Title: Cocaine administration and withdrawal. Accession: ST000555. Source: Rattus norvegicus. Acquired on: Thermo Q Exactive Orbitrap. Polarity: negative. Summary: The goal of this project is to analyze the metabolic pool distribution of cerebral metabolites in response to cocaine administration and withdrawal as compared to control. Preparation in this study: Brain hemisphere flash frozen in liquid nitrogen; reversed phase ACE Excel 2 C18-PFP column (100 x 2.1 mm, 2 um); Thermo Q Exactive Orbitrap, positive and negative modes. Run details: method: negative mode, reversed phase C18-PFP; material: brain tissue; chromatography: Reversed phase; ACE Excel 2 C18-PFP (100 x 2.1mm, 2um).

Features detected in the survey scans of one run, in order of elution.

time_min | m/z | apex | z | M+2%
6.05 | 627.6 | 7.9e3 | - | -
6.05 | 506.6 | 7.9e3 | - | -
6.05 | 911.2 | 6.7e3 | - | -
6.05 | 921.0 | 6.0e3 | - | -
6.05 | 958.5 | 5.9e3 | - | -
6.06 | 329.4 | 3.1e4 | - | -
6.06 | 841.6 | 2.1e4 | - | -
6.06 | 892.3 | 1.9e4 | - | -
6.06 | 931.4 | 1.8e4 | - | -
6.06 | 343.3 | 1.5e4 | - | -
6.06 | 625.5 | 1.3e4 | - | -
6.06 | 965.8 | 1.2e4 | - | -
6.06 | 847.4 | 1.1e4 | - | -
6.06 | 629.3 | 8.7e3 | - | -
6.06 | 786.4 | 6.9e3 | - | -
6.06 | 688.4 | 6.3e3 | - | -
6.06 | 578.7 | 6.0e3 | - | -
6.06 | 724.5 | 5.7e3 | - | -
6.07 | 902.2 | 2.6e4 | 1 | -
6.07 | 355.0 | 1.9e4 | - | -
6.07 | 901.3 | 1.9e4 | - | -
6.07 | 973.3 | 1.5e4 | - | -
6.07 | 825.1 | 1.3e4 | - | -
6.07 | 803.8 | 1.2e4 | - | -
6.07 | 912.5 | 9.0e3 | - | -
6.07 | 849.5 | 8.0e3 | - | -
6.07 | 597.4 | 7.7e3 | - | -
6.07 | 919.6 | 7.6e3 | - | -
6.07 | 602.7 | 6.4e3 | - | -
6.07 | 476.5 | 6.0e3 | - | -
6.08 | 973.9 | 3.2e4 | - | -
6.08 | 837.8 | 3.1e4 | - | -
6.08 | 267.3 | 1.4e4 | - | -
6.08 | 924.0 | 1.3e4 | - | -
6.08 | 801.6 | 1.3e4 | - | -
6.08 | 888.1 | 1.1e4 | - | -
6.08 | 754.6 | 8.6e3 | - | -
6.08 | 623.0 | 7.6e3 | - | -
6.08 | 788.3 | 7.1e3 | - | -
6.08 | 909.4 | 5.5e3 | - | -
6.08 | 838.4 | 2.7e4 | - | -
6.08 | 879.1 | 1.8e4 | - | -
6.08 | 716.7 | 1.2e4 | - | -
6.08 | 653.5 | 1.1e4 | - | -
6.08 | 787.3 | 8.6e3 | - | -
6.08 | 975.9 | 8.0e3 | - | -
6.08 | 138.0 | 7.7e3 | - | -
6.08 | 984.0 | 7.3e3 | - | -
6.08 | 87.0 | 7.2e3 | - | -
6.08 | 407.3 | 6.0e3 | - | -
6.08 | 641.0 | 6.0e3 | - | -
6.09 | 761.6 | 2.4e4 | - | -
6.09 | 527.4 | 2.0e4 | - | -
6.09 | 798.3 | 1.4e4 | 1 | -
6.09 | 949.3 | 1.4e4 | - | -
6.09 | 774.7 | 1.3e4 | - | -
6.09 | 298.4 | 7.6e3 | - | -
6.09 | 729.4 | 7.2e3 | - | -
6.09 | 591.8 | 6.5e3 | - | -
6.09 | 495.5 | 6.1e3 | - | -
6.09 | 735.8 | 5.8e3 | - | -
6.10 | 775.7 | 1.3e4 | - | -
6.10 | 362.5 | 1.2e4 | - | -
6.10 | 907.4 | 1.0e4 | 1 | -
6.10 | 854.4 | 9.6e3 | - | -
6.10 | 939.3 | 9.0e3 | - | -
6.10 | 415.2 | 8.8e3 | - | -
6.10 | 465.4 | 8.5e3 | - | -
6.10 | 948.1 | 7.8e3 | - | -
6.10 | 254.3 | 7.4e3 | - | -
6.10 | 688.7 | 7.2e3 | 1 | -
6.10 | 696.4 | 7.1e3 | - | -
6.10 | 363.5 | 7.0e3 | - | -
6.10 | 677.7 | 6.5e3 | - | -
6.10 | 360.4 | 6.3e3 | - | -
6.10 | 766.3 | 6.0e3 | - | -
6.10 | 356.0 | 6.0e3 | - | -
6.10 | 109.0 | 5.6e3 | - | -
6.11 | 889.6 | 3.6e4 | - | -
6.11 | 714.5 | 3.5e4 | 1 | 25
6.11 | 791.6 | 1.8e4 | - | -
6.11 | 391.3 | 1.1e4 | - | -
6.11 | 872.4 | 1.0e4 | - | -
6.11 | 894.1 | 1.0e4 | - | -
6.11 | 899.7 | 8.8e3 | - | -
6.11 | 886.5 | 8.2e3 | - | -
6.11 | 627.3 | 8.1e3 | - | -
6.11 | 957.3 | 7.8e3 | - | -
6.11 | 862.2 | 7.8e3 | - | -
6.11 | 764.8 | 7.6e3 | - | -
6.11 | 479.5 | 6.9e3 | - | -
6.11 | 709.5 | 6.7e3 | - | -
6.11 | 812.1 | 6.4e3 | - | -
6.11 | 593.6 | 6.4e3 | - | -
6.11 | 756.7 | 5.8e3 | - | -
6.11 | 768.7 | 5.4e3 | - | -
6.11 | 655.4 | 3.4e4 | 1 | -
6.11 | 282.4 | 3.1e4 | - | -
6.11 | 903.0 | 2.4e4 | - | -
6.11 | 637.0 | 1.7e4 | 1 | -
